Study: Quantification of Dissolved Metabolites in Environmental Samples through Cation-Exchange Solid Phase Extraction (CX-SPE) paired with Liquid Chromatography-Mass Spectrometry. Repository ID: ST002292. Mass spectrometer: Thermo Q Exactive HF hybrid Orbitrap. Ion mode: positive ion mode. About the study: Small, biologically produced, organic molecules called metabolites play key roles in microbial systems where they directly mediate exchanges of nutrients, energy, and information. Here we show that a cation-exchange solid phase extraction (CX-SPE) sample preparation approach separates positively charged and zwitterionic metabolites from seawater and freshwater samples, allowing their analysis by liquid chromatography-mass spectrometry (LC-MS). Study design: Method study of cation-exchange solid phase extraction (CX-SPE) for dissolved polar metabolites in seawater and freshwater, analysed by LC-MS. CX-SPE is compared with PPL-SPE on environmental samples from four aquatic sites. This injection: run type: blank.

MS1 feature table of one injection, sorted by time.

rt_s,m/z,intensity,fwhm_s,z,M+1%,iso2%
1272,157.029,2.4e4,40,-,-,-
1272,357.940,1.8e4,26,-,-,-
1272,454.859,1.6e4,16,-,-,-
1272,135.067,1.6e4,45,-,-,-
1272,83.015,1.5e4,23,-,-,-
1273,145.044,3.2e4,264,-,-,-
1273,245.020,1.9e4,168,-,-,-
1273,136.062,1.7e4,63,-,-,-
1273,154.098,1.6e4,11,-,-,-
1273,343.296,1.5e4,31,-,-,-
1273,293.989,3.8e4,265,-,-,-
1273,376.929,3.4e4,45,-,-,-
1273,82.538,2.8e4,82,-,-,-
1273,338.920,1.9e4,138,-,-,-
1273,259.964,1.9e4,59,-,-,-
1273,285.229,1.6e4,8,-,-,-
1273,176.140,1.5e4,23,-,-,-
1274,96.024,9.8e4,180,-,-,-
1274,100.025,8.8e4,245,1,14,-
1274,96.958,1.6e4,17,-,-,-
1275,115.051,1.6e4,32,-,-,-
1275,109.102,1.5e4,14,-,-,-
1275,164.107,1.5e4,10,-,-,-
1275,219.971,1.5e4,17,-,-,-
1276,84.012,1.8e4,41,-,-,-
1277,121.019,4.0e4,15,-,-,-
1277,278.941,3.1e4,192,-,-,-
1277,160.004,2.1e4,130,-,-,-
1277,198.962,2.0e4,142,-,-,-
1277,526.834,1.9e4,25,-,-,-
1277,224.128,1.9e4,63,-,-,-
1277,226.122,1.6e4,16,-,-,-
1278,100.979,2.9e4,120,-,-,-
1278,145.986,1.6e4,16,-,-,-
1278,293.934,1.5e4,27,-,-,-
1278,122.028,1.4e4,15,-,-,-
1279,82.014,8.4e4,328,-,-,-
1279,124.076,1.6e4,9,-,-,-
1280,178.956,3.5e4,212,-,-,-
1280,296.046,1.6e4,82,-,-,-
1281,184.961,2.2e4,280,-,-,-
1282,300.923,4.9e4,317,-,-,-
1282,116.002,1.8e4,163,-,-,-
1282,102.022,1.6e4,84,-,-,-
1283,215.028,1.0e5,251,-,-,-
1283,182.078,7.4e4,255,-,-,-
1283,216.954,4.5e4,132,-,-,-
1283,298.994,3.4e4,297,-,-,-
1283,234.967,2.4e4,81,-,-,-
1283,516.858,1.9e4,28,-,-,-
1283,60.987,1.8e4,68,-,-,-
1283,256.996,1.8e4,87,-,-,-
1283,242.946,1.6e4,10,-,-,-
1284,182.966,7.6e4,197,-,-,-
1284,199.980,5.4e4,197,-,-,-
1284,257.038,4.8e4,151,-,-,-
1284,338.908,3.6e4,188,-,-,-
1284,257.981,3.2e4,142,-,-,-
1284,141.060,3.1e4,180,-,-,-
1284,175.981,1.9e4,18,-,-,-
1284,238.948,1.9e4,49,-,-,-
1284,454.859,1.9e4,13,-,-,-
1284,175.998,1.8e4,30,-,-,-
1284,406.888,1.8e4,10,-,-,-
1284,194.997,1.5e4,10,-,-,-
1284,181.987,1.5e4,10,-,-,-
1284,173.071,1.4e4,5,-,-,-
1285,78.014,8.0e4,203,-,-,-
1285,95.040,3.9e4,101,-,-,-
1285,394.890,2.9e4,126,-,-,-
1286,121.027,4.5e4,74,-,-,-
1286,317.947,1.9e4,196,-,-,-
1286,285.229,1.7e4,10,-,-,-
1287,237.994,9.1e4,265,-,-,-
1287,156.991,3.9e4,22,-,-,-
1287,280.996,2.3e4,191,-,-,-
1287,178.014,2.2e4,204,-,-,-
1287,258.967,2.0e4,10,-,-,-
1287,281.983,1.7e4,5,-,-,-
1287,453.873,1.6e4,9,-,-,-
1287,235.965,1.5e4,8,-,-,-
1288,360.903,6.4e4,155,-,-,-
1288,260.944,6.1e4,151,-,-,-
1288,247.983,3.7e4,174,-,-,-
1288,256.959,3.4e4,67,-,-,-
1288,193.002,3.3e4,17,-,-,-
1288,227.175,2.4e4,28,-,-,-
1288,337.938,2.0e4,10,-,-,-
1288,240.931,1.8e4,6,-,-,-
1288,164.971,1.6e4,12,-,-,-
1288,357.940,1.6e4,10,-,-,-
1289,91.051,5.8e4,166,-,-,-
1289,173.017,5.8e4,242,-,-,-
1289,166.971,2.8e4,142,-,-,-
1289,138.976,2.8e4,114,-,-,-
1289,276.933,2.7e4,52,-,-,-
1289,437.896,2.5e4,208,-,-,-
1289,251.992,2.3e4,29,-,-,-
1289,322.905,2.1e4,61,-,-,-
1289,291.096,2.1e4,70,-,-,-
1289,178.123,2.0e4,60,-,-,-
1289,442.864,2.0e4,36,-,-,-
1289,141.984,1.8e4,20,-,-,-
1289,217.007,1.7e4,8,-,-,-
1289,355.947,1.6e4,14,-,-,-
1289,258.981,1.5e4,7,-,-,-
1289,182.007,1.5e4,12,-,-,-
1290,165.067,6.3e4,389,-,-,-
1290,139.988,4.8e4,22,-,-,-
1290,221.030,2.5e4,82,-,-,-
1290,207.018,2.4e4,26,-,-,-
1290,78.998,1.8e4,75,-,-,-
1292,102.067,1.1e5,4,-,-,-
1292,84.081,1.0e5,5,-,-,-
1292,143.082,1.0e5,4,-,-,-
1292,139.087,8.9e4,5,-,-,-
1292,175.098,6.1e4,3,-,-,-
1292,227.124,2.5e4,25,-,-,-
